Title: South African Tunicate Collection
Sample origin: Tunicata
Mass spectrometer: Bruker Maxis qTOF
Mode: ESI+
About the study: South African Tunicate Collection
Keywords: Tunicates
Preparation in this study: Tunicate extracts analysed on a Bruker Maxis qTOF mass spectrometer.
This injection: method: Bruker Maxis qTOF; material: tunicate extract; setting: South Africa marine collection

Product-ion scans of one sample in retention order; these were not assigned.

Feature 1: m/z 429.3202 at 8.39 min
m/e: 429.3179; 223.2056; 209.1902; 224.2077; 207.1661; 205.1320; 153.1275; 210.1949; 205.1577; 266.1504; 170.1337; 214.1387; 405.2500; 391.8071; 187.1056; 208.9926; 427.2022; 206.1394; 185.0909; 241.1176; 293.1486; 173.0700
Int.: 999; 429; 206; 41; 34; 30; 30; 29; 27; 25; 24; 24; 24; 24; 23; 23; 23; 21; 19; 18; 18; 18

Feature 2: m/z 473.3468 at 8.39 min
m/e: 473.3438; 223.2053; 246.1898; 251.1998; 245.1865; 255.1725; 249.1816; 281.1411; 471.3418; 235.1418; 471.2722; 133.0682; 359.2936; 272.1702; 125.0574; 111.9300; 156.0733; 367.7481; 137.0319; 224.2148; 252.2316; 369.2940; 439.2306; 305.2457; 253.2192; 155.0921; 365.2762; 370.2657
Int.: 999; 198; 111; 97; 74; 70; 65; 52; 46; 41; 41; 41; 41; 40; 40; 39; 38; 38; 37; 37; 37; 35; 35; 33; 32; 31; 30; 30

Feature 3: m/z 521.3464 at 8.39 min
m/e: 521.3431; 223.2052; 301.1384; 297.2391; 153.1303; 357.1798; 224.2068; 298.2384; 299.1987; 302.1378; 235.1992; 255.1697; 303.2297; 225.2243; 239.1983; 300.1667; 267.1961; 301.2127; 299.1627; 301.1777; 199.0143; 253.2183; 400.8500; 302.2343; 135.0832; 171.0628; 214.2464; 409.2353
Int.: 999; 398; 294; 272; 106; 102; 83; 80; 80; 79; 77; 75; 69; 62; 62; 61; 60; 60; 57; 56; 52; 49; 48; 47; 46; 46; 46; 45

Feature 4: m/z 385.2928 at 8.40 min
m/e: 385.2924; 181.0497; 383.2773; 153.0534; 383.2196; 221.1923; 271.6980; 199.0575; 245.0301; 302.7739; 376.8130; 151.0435; 151.1143; 343.1795; 369.3098; 382.2741; 98.9759; 182.0548; 255.1193; 371.7715; 324.3246; 341.2153; 365.2793; 223.2177; 349.3047; 109.0649
Int.: 999; 63; 40; 39; 37; 36; 31; 29; 28; 27; 27; 26; 26; 26; 26; 25; 23; 23; 22; 20; 19; 19; 19; 19; 19; 17

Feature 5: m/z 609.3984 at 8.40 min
m/e: 609.3965; 321.2392; 337.1014; 385.2628; 338.1131; 301.1437; 606.4256; 509.2741; 341.2569; 311.2572; 379.4389; 199.0335; 519.3817; 260.1978; 510.2664; 464.3835; 184.0742; 309.2943; 279.1591; 333.1629; 357.2248; 324.2608; 331.2189; 391.1075; 385.8281; 386.2433; 333.2419; 385.2323
Int.: 999; 205; 147; 139; 113; 104; 88; 86; 76; 75; 73; 72; 67; 64; 64; 62; 61; 61; 59; 56; 56; 55; 55; 55; 54; 54; 53; 53

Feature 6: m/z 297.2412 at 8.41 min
m/e: 297.2395; 295.2811; 294.2765; 277.2515; 295.1900; 139.0718; 193.1261; 189.1651; 263.2676; 245.2230; 257.1837; 264.2536; 223.2005; 277.2190; 281.2455; 165.0525; 240.2006; 278.2566; 93.0693; 295.1658; 179.1371; 295.2350; 140.1047; 218.1796; 239.2282; 181.1685; 257.2496; 97.1037
Int.: 999; 151; 40; 39; 29; 21; 20; 20; 20; 19; 19; 19; 18; 18; 17; 17; 17; 17; 17; 17; 16; 16; 15; 15; 14; 14; 14; 13

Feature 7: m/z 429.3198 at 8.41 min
m/e: 429.3191; 223.2052; 209.1908; 224.2096; 413.2954; 153.0888; 307.7252; 288.3022; 271.1545; 225.0451; 109.0618; 114.1098; 125.0951; 209.1507; 210.1991; 207.0580; 389.2303; 287.1559; 427.2085
Int.: 999; 293; 127; 48; 47; 40; 39; 38; 36; 35; 35; 35; 35; 34; 32; 25; 25; 24; 23

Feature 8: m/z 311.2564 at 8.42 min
m/e: 311.2543; 309.2769; 237.1127; 209.1160; 291.2714; 309.2394; 309.2039; 255.1232; 195.1057; 191.1091; 238.1119; 292.2803; 135.0439; 223.2077; 273.2188; 290.1456; 221.1478; 285.1871; 108.0837; 177.0616; 277.2596; 281.1710; 210.1298; 80.9496; 111.0471; 153.0536; 181.1229; 293.1678
Int.: 999; 329; 299; 204; 184; 175; 145; 116; 103; 100; 96; 93; 87; 85; 76; 69; 68; 64; 63; 62; 62; 62; 61; 60; 60; 54; 49; 47

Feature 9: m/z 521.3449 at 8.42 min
m/e: 297.2402; 521.3419; 298.2422; 301.1406; 223.2055; 519.3187; 267.1952; 301.1773; 223.0922; 200.1006; 239.2001; 299.1867; 294.2762; 302.1399
Int.: 999; 847; 280; 113; 89; 71; 59; 57; 52; 51; 50; 43; 42; 42

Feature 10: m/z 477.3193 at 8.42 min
m/e: 477.3169; 223.2062; 267.1883; 257.1869; 245.1832; 253.2132; 475.3538; 247.1452; 381.2850; 381.2229; 294.2762; 296.1590; 390.7919; 475.3062; 210.1124; 379.3070; 319.2141; 233.1463; 461.2699; 224.2015; 457.2874; 239.2063; 186.0868; 377.1755
Int.: 999; 148; 100; 82; 69; 67; 55; 47; 46; 45; 45; 45; 44; 44; 43; 43; 40; 36; 35; 34; 34; 32; 29; 29

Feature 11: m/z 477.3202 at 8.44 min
m/e: 477.3198; 239.1999; 183.1353; 257.1835; 245.1895; 240.2051; 114.9143; 391.2049; 256.2636; 239.1538; 327.1514; 215.0908; 311.1806; 246.1903; 253.2157; 297.2405; 377.1941; 255.1643; 337.1648
Int.: 999; 212; 73; 73; 66; 61; 54; 54; 54; 50; 49; 40; 40; 38; 35; 35; 34; 33; 32

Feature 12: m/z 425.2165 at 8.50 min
m/e: 425.2141; 111.1152; 250.1436; 423.2542; 422.2918; 109.1013; 423.2983; 365.1949; 209.1155; 223.2026; 195.1586; 306.2375; 331.1973; 295.1496; 327.1513; 98.9736; 423.1855; 283.1347; 197.0928; 251.1444
Int.: 999; 122; 118; 117; 93; 87; 79; 76; 72; 72; 67; 53; 50; 44; 43; 41; 41; 38; 35; 35
